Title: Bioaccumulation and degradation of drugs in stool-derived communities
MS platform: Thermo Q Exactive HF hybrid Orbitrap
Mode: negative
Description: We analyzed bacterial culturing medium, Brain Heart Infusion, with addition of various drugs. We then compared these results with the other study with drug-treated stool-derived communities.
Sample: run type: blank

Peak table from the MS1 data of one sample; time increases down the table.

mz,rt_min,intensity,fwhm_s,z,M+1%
297.827,3.39,2.9e4,21,-,-
421.837,3.39,2.2e4,22,-,-
112.998,3.39,6.8e4,14,-,-
190.979,3.39,5.6e4,5,-,-
240.904,3.39,2.0e4,8,-,-
101.024,3.40,1.6e5,51,-,-
128.974,3.40,1.5e5,11,-,-
197.852,3.40,3.4e4,16,-,-
195.906,3.40,2.8e4,11,-,-
90.999,3.40,2.7e4,3,-,-
192.023,3.40,2.6e4,7,-,-
338.841,3.40,2.3e4,4,-,-
438.856,3.40,2.1e4,3,-,-
112.962,3.40,2.3e5,6,-,-
228.960,3.40,5.6e4,11,-,-
252.916,3.40,4.6e4,12,-,-
259.909,3.40,2.4e4,33,-,-
155.977,3.40,2.4e4,4,-,-
189.889,3.40,2.3e4,4,-,-
334.941,3.40,2.2e4,12,-,-
210.949,3.40,2.2e4,4,-,-
112.991,3.41,6.6e4,3,-,-
222.961,3.41,3.6e4,7,-,-
226.054,3.41,2.6e4,9,-,-
292.896,3.41,1.2e5,17,-,-
194.082,3.41,4.5e4,19,-,-
232.952,3.41,3.0e4,8,-,-
343.820,3.41,2.6e4,2,-,-
534.782,3.41,2.3e4,8,-,-
346.864,3.41,2.2e4,7,-,-
207.976,3.41,2.1e4,3,-,-
241.899,3.42,1.8e5,17,-,-
112.990,3.42,7.2e4,4,-,-
298.943,3.42,3.8e4,9,-,-
122.893,3.42,3.4e4,15,-,-
168.836,3.42,2.8e4,28,-,-
96.008,3.42,2.2e4,16,-,-
416.847,3.42,2.1e4,7,-,-
161.884,3.42,4.9e4,25,-,-
171.007,3.42,2.3e4,10,-,-
398.834,3.42,2.0e4,6,-,-
289.937,3.43,2.1e5,21,-,-
146.932,3.44,2.7e4,6,-,-
129.038,3.44,2.3e4,2,-,-
187.134,3.44,2.2e4,4,-,-
394.818,3.44,2.7e4,19,-,-
111.008,3.45,2.5e4,2,-,-
188.862,3.45,2.2e4,3,-,-
112.998,3.45,5.3e4,1,-,-
162.893,3.45,5.0e4,41,-,-
275.919,3.45,2.8e4,13,-,-
457.849,3.45,2.4e4,6,-,-
113.007,3.46,2.4e5,3,-,-
178.957,3.46,7.1e4,13,-,-
69.005,3.46,4.1e4,8,-,-
61.996,3.46,3.5e4,26,-,-
403.832,3.46,3.1e4,26,-,-
319.857,3.46,2.4e4,16,-,-
156.894,3.46,3.2e4,45,-,-
229.874,3.47,1.1e5,26,-,-
267.848,3.47,4.1e4,13,-,-
194.899,3.47,2.8e4,9,-,-
124.040,3.47,2.8e4,20,-,-
146.933,3.47,2.7e4,3,-,-
305.023,3.47,2.5e4,11,-,-
89.925,3.47,2.3e4,12,-,-
389.862,3.48,4.5e4,17,-,-
296.820,3.48,4.2e4,20,-,-
145.923,3.48,2.0e4,3,-,-
190.883,3.48,3.4e4,2,-,-
353.896,3.48,2.6e4,13,-,-
111.008,3.48,2.4e4,3,-,-
138.859,3.49,3.1e4,28,-,-
290.854,3.49,6.1e4,32,-,-
226.054,3.49,2.1e4,5,-,-
217.865,3.50,4.5e4,12,-,-
292.943,3.50,2.2e4,6,-,-
416.847,3.50,2.1e4,2,-,-
342.835,3.50,2.0e4,3,-,-
146.906,3.51,3.6e4,6,-,-
357.924,3.51,3.1e4,24,-,-
226.995,3.51,2.8e4,8,-,-
259.890,3.51,2.3e4,2,-,-
99.044,3.51,2.4e4,6,-,-
137.024,3.52,1.0e5,33,-,-
61.978,3.52,3.0e4,24,-,-
190.918,3.52,2.7e4,2,-,-
172.830,3.52,2.7e4,5,-,-
111.007,3.52,2.3e4,11,-,-
87.008,3.52,2.4e5,20,-,-
136.862,3.52,1.6e5,41,-,-
215.868,3.52,6.6e4,14,-,-
265.851,3.52,6.6e4,12,-,-
202.929,3.52,5.0e4,15,-,-
339.839,3.52,3.9e4,13,-,-
221.842,3.52,3.1e4,16,-,-
69.998,3.52,2.5e4,21,-,-
355.850,3.52,2.1e4,4,-,-
265.877,3.53,1.8e5,27,-,-
216.877,3.53,1.4e5,28,-,-
